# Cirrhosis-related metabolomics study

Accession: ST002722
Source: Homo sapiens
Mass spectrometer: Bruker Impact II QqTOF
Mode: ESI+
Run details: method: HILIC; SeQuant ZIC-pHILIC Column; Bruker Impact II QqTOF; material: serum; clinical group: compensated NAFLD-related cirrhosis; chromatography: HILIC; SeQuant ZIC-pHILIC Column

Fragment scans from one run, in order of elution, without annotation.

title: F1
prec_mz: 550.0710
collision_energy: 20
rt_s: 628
mz_values: [71.0376,177.0430,179.0399,337.0518,338.0485,339.0505,340.0497]
intensity_values: [39,44,52,36,100,43,44]

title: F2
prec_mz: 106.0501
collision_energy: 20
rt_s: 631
mz_values: [88.0389]
intensity_values: [100]

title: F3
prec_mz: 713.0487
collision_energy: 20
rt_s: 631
mz_values: [177.0437,179.0406,336.0524,338.0506,340.0464,342.0450,391.0532,393.0506,444.0574,446.0536,448.0502,497.0611,499.0585,501.0561]
intensity_values: [30,38,35,100,82,26,32,39,35,54,28,29,44,32]

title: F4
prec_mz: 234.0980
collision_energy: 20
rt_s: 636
mz_values: [128.0319]
intensity_values: [100]

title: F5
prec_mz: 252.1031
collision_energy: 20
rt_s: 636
mz_values: [84.0444,102.0552,130.0500,148.0603,216.0864,234.0961]
intensity_values: [58,75,44,100,35,82]

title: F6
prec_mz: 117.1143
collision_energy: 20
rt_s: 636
mz_values: [70.0650,72.0814]
intensity_values: [100,22]

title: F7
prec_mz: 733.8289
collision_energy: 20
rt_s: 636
mz_values: [733.3351,733.8338]
intensity_values: [100,69]

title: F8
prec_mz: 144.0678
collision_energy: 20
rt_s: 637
mz_values: [84.0445,85.0284,101.0713,102.0557,130.0498]
intensity_values: [100,3,4,5,35]

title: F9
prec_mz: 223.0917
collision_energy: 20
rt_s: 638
mz_values: [97.0281]
intensity_values: [100]

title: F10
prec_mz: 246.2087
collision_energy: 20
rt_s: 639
mz_values: [70.0651,246.2065]
intensity_values: [34,100]

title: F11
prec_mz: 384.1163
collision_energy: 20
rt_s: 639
mz_values: [252.0700,384.1172]
intensity_values: [100,87]

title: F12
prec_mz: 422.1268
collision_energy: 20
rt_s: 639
mz_values: [422.1259]
intensity_values: [100]

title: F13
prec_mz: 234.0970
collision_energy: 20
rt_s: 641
mz_values: [128.0313]
intensity_values: [100]

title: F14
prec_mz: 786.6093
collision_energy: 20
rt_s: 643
mz_values: [184.0740,786.5996]
intensity_values: [79,100]

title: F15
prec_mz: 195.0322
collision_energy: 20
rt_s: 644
mz_values: [105.0010]
intensity_values: [100]

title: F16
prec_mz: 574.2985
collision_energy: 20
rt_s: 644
mz_values: [574.2949]
intensity_values: [100]

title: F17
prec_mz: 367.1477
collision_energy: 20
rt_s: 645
mz_values: [188.0685,273.1062,291.1179,309.1287,349.1400]
intensity_values: [38,36,39,100,69]

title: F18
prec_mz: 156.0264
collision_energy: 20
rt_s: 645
mz_values: [110.0718]
intensity_values: [100]

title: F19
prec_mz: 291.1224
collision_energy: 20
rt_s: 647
mz_values: [86.0963,132.1019,144.1034,212.1273,230.1382,258.1326,276.1439]
intensity_values: [24,19,12,15,46,41,100]

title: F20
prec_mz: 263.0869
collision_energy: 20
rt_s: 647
mz_values: [203.0525]
intensity_values: [100]

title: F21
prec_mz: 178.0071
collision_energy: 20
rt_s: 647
mz_values: [70.0647,118.0866]
intensity_values: [100,98]

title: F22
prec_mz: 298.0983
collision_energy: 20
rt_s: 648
mz_values: [298.1011]
intensity_values: [100]

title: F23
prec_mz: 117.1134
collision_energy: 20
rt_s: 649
mz_values: [70.0649]
intensity_values: [100]

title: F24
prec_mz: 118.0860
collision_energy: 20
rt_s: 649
mz_values: [118.0867]
intensity_values: [100]

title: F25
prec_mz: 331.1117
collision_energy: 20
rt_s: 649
mz_values: [331.1128]
intensity_values: [100]

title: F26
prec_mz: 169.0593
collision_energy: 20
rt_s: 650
mz_values: [96.0683,124.0864]
intensity_values: [17,100]

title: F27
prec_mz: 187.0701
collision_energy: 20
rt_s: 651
mz_values: [84.0444]
intensity_values: [100]

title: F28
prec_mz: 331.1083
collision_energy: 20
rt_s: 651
mz_values: [331.1094]
intensity_values: [100]

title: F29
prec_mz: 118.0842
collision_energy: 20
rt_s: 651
mz_values: [118.0865]
intensity_values: [100]

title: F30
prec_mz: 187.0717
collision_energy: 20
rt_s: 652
mz_values: [84.0442]
intensity_values: [100]

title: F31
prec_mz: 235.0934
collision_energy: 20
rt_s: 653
mz_values: [84.0443,106.0503]
intensity_values: [100,73]

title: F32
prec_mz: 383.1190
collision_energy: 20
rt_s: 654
mz_values: [203.0521]
intensity_values: [100]

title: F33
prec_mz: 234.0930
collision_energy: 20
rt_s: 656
mz_values: [84.0450]
intensity_values: [100]

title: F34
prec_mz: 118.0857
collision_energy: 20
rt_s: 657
mz_values: [118.0867]
intensity_values: [100]

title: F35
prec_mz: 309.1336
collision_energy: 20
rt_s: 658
mz_values: [81.0333,84.0445,97.0285,130.0496,142.0495,147.0760,192.0649,208.0596,225.0874,238.0703,273.1074,274.1106,291.1190,309.1295]
intensity_values: [15,20,56,81,15,12,10,35,41,11,100,10,55,41]

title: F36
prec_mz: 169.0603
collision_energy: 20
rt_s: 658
mz_values: [83.0602,96.0674,109.0757,124.0871]
intensity_values: [21,27,26,100]

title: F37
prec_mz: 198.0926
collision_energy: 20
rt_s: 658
mz_values: [98.9754]
intensity_values: [100]

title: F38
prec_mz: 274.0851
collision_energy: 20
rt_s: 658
mz_values: [98.9759,157.0180,274.0890]
intensity_values: [100,46,51]

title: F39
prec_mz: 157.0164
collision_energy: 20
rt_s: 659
mz_values: [98.9747]
intensity_values: [100]

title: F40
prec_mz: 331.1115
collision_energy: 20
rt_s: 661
mz_values: [331.1100]
intensity_values: [100]

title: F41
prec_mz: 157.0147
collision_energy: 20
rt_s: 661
mz_values: [98.9749]
intensity_values: [100]

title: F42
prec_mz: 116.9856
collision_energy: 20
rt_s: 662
mz_values: [70.0652]
intensity_values: [100]

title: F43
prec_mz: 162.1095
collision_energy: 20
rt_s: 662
mz_values: [162.1129]
intensity_values: [100]

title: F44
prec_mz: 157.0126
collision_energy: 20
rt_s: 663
mz_values: [98.9758]
intensity_values: [100]

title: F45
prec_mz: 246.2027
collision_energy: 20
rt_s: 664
mz_values: [88.0752,246.2055]
intensity_values: [34,100]

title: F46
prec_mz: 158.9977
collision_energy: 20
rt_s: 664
mz_values: [98.9750,116.9867]
intensity_values: [100,43]

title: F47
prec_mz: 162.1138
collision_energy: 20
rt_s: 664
mz_values: [162.1127]
intensity_values: [100]

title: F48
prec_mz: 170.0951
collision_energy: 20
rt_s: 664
mz_values: [83.0607,96.0677,124.0870]
intensity_values: [19,24,100]

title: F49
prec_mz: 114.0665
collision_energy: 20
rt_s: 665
mz_values: [70.0647]
intensity_values: [100]

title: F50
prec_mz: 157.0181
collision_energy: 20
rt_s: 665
mz_values: [98.9753,110.0714,116.9860]
intensity_values: [100,30,37]

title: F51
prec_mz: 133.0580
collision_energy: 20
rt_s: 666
mz_values: [74.0234]
intensity_values: [100]

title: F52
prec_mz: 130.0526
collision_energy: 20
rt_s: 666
mz_values: [86.0959]
intensity_values: [100]

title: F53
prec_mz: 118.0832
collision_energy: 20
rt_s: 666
mz_values: [118.0862]
intensity_values: [100]

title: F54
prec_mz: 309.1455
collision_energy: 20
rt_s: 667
mz_values: [81.0329,84.0445,97.0283,130.0494,142.0495,147.0763,162.0542,208.0598,225.0859,238.0707,256.0810,273.1072,274.1117,291.1190]
intensity_values: [14,23,60,90,17,15,11,30,43,10,11,100,12,55]

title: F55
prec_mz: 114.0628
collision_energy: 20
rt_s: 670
mz_values: [70.0652]
intensity_values: [100]

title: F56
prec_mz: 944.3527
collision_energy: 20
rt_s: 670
mz_values: [944.3589]
intensity_values: [100]

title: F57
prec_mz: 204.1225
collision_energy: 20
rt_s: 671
mz_values: [85.0286,119.0187]
intensity_values: [100,65]

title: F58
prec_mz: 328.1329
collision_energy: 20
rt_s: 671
mz_values: [120.0803,264.1225,310.1287]
intensity_values: [23,25,100]

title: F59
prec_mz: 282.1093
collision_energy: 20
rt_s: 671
mz_values: [216.1220,244.1183,246.0965,262.1270]
intensity_values: [46,36,26,100]

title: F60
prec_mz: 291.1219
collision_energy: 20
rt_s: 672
mz_values: [230.1372,276.1433]
intensity_values: [76,100]
